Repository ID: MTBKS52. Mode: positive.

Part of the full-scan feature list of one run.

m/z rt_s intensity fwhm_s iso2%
404.152 167 1.3e2 4 -
203.143 171 1.5e2 3 -
233.159 171 1.3e2 4 -
474.180 176 5.7e2 3 -
501.129 183 2.4e2 3 -
231.173 185 1.0e2 2 -
235.148 186 2.3e2 3 -
229.158 187 9.4e1 10 -
448.199 188 7.6e2 3 -
205.097 192 5.1e2 4 -
189.076 192 2.0e2 3 -
206.104 192 8.5e1 3 -
593.206 193 1.3e2 3 -
307.173 194 1.6e2 4 -
561.252 195 2.3e2 3 -
231.173 201 2.8e2 3 -
611.170 211 1.8e2 3 -
347.140 213 8.2e1 4 -
279.143 214 1.5e2 2 -
438.196 214 3.9e2 3 -
582.159 216 2.5e3 3 -
1161.309 216 4.5e2 3 22
563.145 217 2.0e2 3 -
580.150 217 1.7e2 3 -
579.147 217 1.3e2 3 -
608.114 217 1.1e2 3 -
436.182 217 1.1e2 10 -
177.057 219 1.5e2 4 -
467.126 220 1.4e2 4 -
408.186 226 3.5e2 3 -
595.174 227 3.9e2 2 -
452.173 227 8.7e1 3 -
581.134 228 6.5e3 5 -
582.160 228 2.5e3 7 5
293.121 228 9.7e1 3 -
580.152 229 2.0e2 7 -
613.148 229 1.5e2 6 -
406.173 229 1.6e2 8 -
408.185 231 4.1e2 3 -
1161.303 231 3.6e2 7 26
563.147 231 2.4e2 7 -
1215.226 231 8.8e1 6 -
1161.311 232 4.2e2 7 22
245.189 232 2.3e2 3 -
579.143 232 1.2e2 6 -
1145.311 232 2.1e2 3 -
566.164 233 2.6e3 3 5
547.151 233 2.5e2 3 -
1129.318 233 1.3e2 3 -
612.173 235 4.1e3 3 5
1221.329 235 3.7e2 3 22
610.157 235 2.8e2 5 -
664.075 235 1.3e2 5 -
1831.497 235 1.3e2 3 -
449.113 236 4.2e2 3 -
610.162 236 2.8e2 5 -
665.089 236 1.5e2 5 29
664.088 236 1.4e2 5 -
1274.246 236 1.2e2 3 -
611.757 236 8.3e1 3 -
609.156 236 1.4e2 4 -
643.160 237 1.6e2 4 -
515.149 237 1.3e2 4 -
757.227 238 1.5e2 3 -
422.167 239 2.2e2 4 -
595.173 240 5.5e2 3 8
337.064 241 1.7e2 4 -
209.154 241 1.4e2 3 -
652.817 242 1.8e2 2 -
566.164 244 2.2e3 3 -
547.155 244 1.9e2 3 -
727.222 245 1.9e2 4 -
341.087 245 1.9e2 4 -
1068.126 245 1.3e2 3 -
340.076 246 9.1e2 3 -
731.061 246 1.6e2 3 -
787.238 246 1.4e2 3 -
437.996 246 1.2e2 2 -
339.517 246 1.1e2 3 -
434.022 246 9.6e1 4 -
1406.197 246 9.4e1 3 -
449.103 247 3.0e3 4 -
450.116 247 8.4e2 3 -
448.108 247 1.7e2 3 -
431.105 247 9.9e1 4 -
773.204 249 1.6e2 4 -
566.164 250 3.2e3 4 4
1693.479 250 1.4e2 3 -
1182.221 250 8.4e1 4 -
547.150 250 4.1e2 4 -
1129.316 250 2.1e2 3 -
611.170 253 9.0e1 6 -
236.182 255 4.9e2 3 -
235.554 255 8.4e1 2 -
1242.246 257 1.6e2 4 43
649.093 257 1.5e2 4 -
596.176 257 4.4e3 4 5
433.118 257 5.8e2 4 -
648.087 257 1.9e2 4 -
595.746 257 1.5e2 4 -
